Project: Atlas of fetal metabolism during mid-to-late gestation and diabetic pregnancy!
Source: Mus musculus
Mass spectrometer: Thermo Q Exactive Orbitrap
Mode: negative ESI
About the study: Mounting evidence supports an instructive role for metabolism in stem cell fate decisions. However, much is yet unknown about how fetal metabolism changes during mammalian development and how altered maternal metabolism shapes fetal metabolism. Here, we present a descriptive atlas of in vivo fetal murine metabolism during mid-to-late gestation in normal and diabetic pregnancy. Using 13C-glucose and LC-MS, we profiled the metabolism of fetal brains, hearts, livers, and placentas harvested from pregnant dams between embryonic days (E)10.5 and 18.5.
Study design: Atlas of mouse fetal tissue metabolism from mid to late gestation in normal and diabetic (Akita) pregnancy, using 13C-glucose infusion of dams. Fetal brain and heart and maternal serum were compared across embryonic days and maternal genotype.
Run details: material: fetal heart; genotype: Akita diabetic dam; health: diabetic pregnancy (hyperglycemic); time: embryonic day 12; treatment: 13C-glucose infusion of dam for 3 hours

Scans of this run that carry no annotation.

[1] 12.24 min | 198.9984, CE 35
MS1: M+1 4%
| m/z | intensità |
| ---: | ---: |
| 128.995 | 1000 |
| 68.994 | 261 |
| 58.992 | 212 |
| 146.986 | 145 |

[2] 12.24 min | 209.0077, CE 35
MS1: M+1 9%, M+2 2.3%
| m/z | intensità |
| ---: | ---: |
| 121.028 | 1000 |
| 165.018 | 124 |
| 122.023 | 90 |

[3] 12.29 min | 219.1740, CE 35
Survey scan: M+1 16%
| m/z | intensità |
| ---: | ---: |
| 219.174 | 1000 |
| 215.034 | 8 |

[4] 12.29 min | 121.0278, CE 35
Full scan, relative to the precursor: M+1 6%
| m/z | intensità |
| ---: | ---: |
| 121.028 | 1000 |
| 94.991 | 197 |
| 93.033 | 151 |

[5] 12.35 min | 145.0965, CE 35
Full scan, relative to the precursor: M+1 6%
| m/z | intensità |
| ---: | ---: |
| 145.096 | 1000 |
| 56.994 | 43 |
| 100.924 | 39 |
| 101.059 | 12 |
| 100.984 | 12 |
| 101.922 | 8 |
| 99.924 | 7 |
| 60.992 | 7 |
| 99.091 | 7 |
| 97.075 | 6 |

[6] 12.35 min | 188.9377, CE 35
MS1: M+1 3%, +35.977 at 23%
| m/z | intensità |
| ---: | ---: |
| 188.938 | 1000 |
| 56.994 | 580 |
| 160.997 | 119 |
| 114.963 | 106 |
| 59.984 | 98 |
| 82.974 | 45 |
| 100.924 | 44 |
| 162.959 | 42 |
| 178.050 | 42 |
| 102.054 | 37 |
| 62.066 | 32 |
| 65.997 | 30 |

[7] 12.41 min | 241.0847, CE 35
| m/z | intensità |
| ---: | ---: |
| 145.097 | 1000 |
| 78.957 | 219 |
| 96.968 | 154 |
| 214.911 | 70 |
| 225.024 | 67 |
| 70.038 | 62 |
| 63.888 | 60 |
| 62.936 | 59 |

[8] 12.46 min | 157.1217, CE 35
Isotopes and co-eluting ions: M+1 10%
| m/z | intensità |
| ---: | ---: |
| 157.122 | 1000 |
| 90.970 | 740 |
| 116.927 | 98 |
| 113.059 | 71 |
| 138.909 | 51 |

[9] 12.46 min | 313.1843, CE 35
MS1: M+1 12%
| m/z | intensità |
| ---: | ---: |
| 145.097 | 1000 |

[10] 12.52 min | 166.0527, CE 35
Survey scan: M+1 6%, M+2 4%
| m/z | intensità |
| ---: | ---: |
| 166.053 | 1000 |
| 79.956 | 379 |
| 68.994 | 81 |
| 122.966 | 40 |
| 80.964 | 33 |
| 140.976 | 26 |

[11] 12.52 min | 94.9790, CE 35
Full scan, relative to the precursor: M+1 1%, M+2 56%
| m/z | intensità |
| ---: | ---: |
| 76.968 | 1000 |
| 94.979 | 811 |

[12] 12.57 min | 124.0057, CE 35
| m/z | intensità |
| ---: | ---: |
| 124.006 | 1000 |
| 79.956 | 593 |
| 104.000 | 266 |
| 56.999 | 255 |

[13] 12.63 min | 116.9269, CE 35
| m/z | intensità |
| ---: | ---: |
| 116.927 | 1000 |
| 99.924 | 183 |
| 60.991 | 25 |
| 73.028 | 21 |
| 72.968 | 11 |

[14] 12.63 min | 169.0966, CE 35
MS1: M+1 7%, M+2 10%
| m/z | intensità |
| ---: | ---: |
| 169.096 | 1000 |
| 125.095 | 143 |
| 71.012 | 82 |
| 142.122 | 61 |
| 55.969 | 50 |
| 152.004 | 43 |
| 143.004 | 38 |

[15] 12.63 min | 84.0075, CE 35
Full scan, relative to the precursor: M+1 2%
| m/z | intensità |
| ---: | ---: |
| 81.728 | 1000 |
| 82.376 | 911 |
| 52.803 | 898 |
| 50.728 | 748 |

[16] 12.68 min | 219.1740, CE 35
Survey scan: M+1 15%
| m/z | intensità |
| ---: | ---: |
| 219.174 | 1000 |
| 215.033 | 13 |
| 145.976 | 6 |

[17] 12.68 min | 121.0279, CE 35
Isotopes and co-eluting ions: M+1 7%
| m/z | intensità |
| ---: | ---: |
| 121.028 | 1000 |
| 94.991 | 240 |
| 93.033 | 159 |
| 64.978 | 17 |

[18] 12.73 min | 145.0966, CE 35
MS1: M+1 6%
| m/z | intensità |
| ---: | ---: |
| 145.097 | 1000 |
| 56.994 | 77 |
| 100.924 | 41 |
| 101.059 | 19 |
| 102.054 | 14 |
| 100.984 | 12 |
| 101.922 | 12 |
| 83.048 | 10 |
| 128.034 | 9 |
| 99.041 | 8 |
| 74.963 | 6 |
| 91.085 | 6 |
| 127.049 | 6 |
| 81.977 | 5 |
| 53.997 | 5 |

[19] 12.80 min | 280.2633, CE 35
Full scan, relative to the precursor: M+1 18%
| m/z | intensità |
| ---: | ---: |
| 58.028 | 1000 |
| 280.262 | 939 |
| 78.958 | 571 |
| 258.890 | 257 |
| 208.865 | 246 |
| 192.153 | 238 |
| 238.260 | 236 |
| 90.901 | 196 |
| 79.870 | 172 |

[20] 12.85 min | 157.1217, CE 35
| m/z | intensità |
| ---: | ---: |
| 90.970 | 1000 |
| 157.122 | 756 |
| 113.059 | 58 |
| 116.927 | 46 |

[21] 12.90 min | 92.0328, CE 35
| m/z | intensità |
| ---: | ---: |
| 92.033 | 1000 |
| 75.989 | 161 |
| 73.010 | 107 |
| 75.993 | 81 |
| 61.045 | 78 |

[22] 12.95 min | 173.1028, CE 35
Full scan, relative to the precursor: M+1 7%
| m/z | intensità |
| ---: | ---: |
| 131.081 | 1000 |
| 154.946 | 63 |
| 173.103 | 55 |

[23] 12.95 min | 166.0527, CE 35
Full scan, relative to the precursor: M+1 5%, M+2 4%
| m/z | intensità |
| ---: | ---: |
| 166.053 | 1000 |
| 79.956 | 374 |
| 68.994 | 90 |
| 122.966 | 34 |
| 80.964 | 26 |
| 140.976 | 15 |

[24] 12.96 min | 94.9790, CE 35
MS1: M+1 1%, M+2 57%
| m/z | intensità |
| ---: | ---: |
| 76.968 | 1000 |
| 94.979 | 758 |

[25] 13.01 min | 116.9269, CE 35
| m/z | intensità |
| ---: | ---: |
| 116.927 | 1000 |
| 99.924 | 182 |
| 60.992 | 42 |
| 73.028 | 35 |
| 72.968 | 16 |

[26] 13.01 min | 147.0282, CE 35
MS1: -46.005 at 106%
| m/z | intensità |
| ---: | ---: |
| 147.028 | 1000 |
| 61.987 | 443 |
| 105.958 | 268 |
| 65.084 | 263 |
| 59.013 | 251 |
| 62.045 | 248 |

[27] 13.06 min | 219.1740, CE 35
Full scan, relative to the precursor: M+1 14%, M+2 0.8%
| m/z | intensità |
| ---: | ---: |
| 219.174 | 1000 |
| 219.090 | 10 |
| 219.210 | 6 |
| 219.217 | 6 |
| 219.272 | 5 |
| 219.250 | 5 |

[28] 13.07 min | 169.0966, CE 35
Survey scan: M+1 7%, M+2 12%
| m/z | intensità |
| ---: | ---: |
| 169.097 | 1000 |
| 125.096 | 116 |
| 142.122 | 94 |
| 71.012 | 87 |
| 152.106 | 63 |
| 64.084 | 38 |
| 88.121 | 38 |

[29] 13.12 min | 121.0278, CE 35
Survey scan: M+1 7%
| m/z | intensità |
| ---: | ---: |
| 121.028 | 1000 |
| 94.991 | 350 |
| 93.033 | 171 |
| 108.020 | 22 |
| 63.952 | 19 |

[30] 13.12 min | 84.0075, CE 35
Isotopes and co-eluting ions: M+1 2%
| m/z | intensità |
| ---: | ---: |
| 72.736 | 1000 |
| 82.185 | 914 |
| 59.494 | 869 |
| 50.277 | 744 |
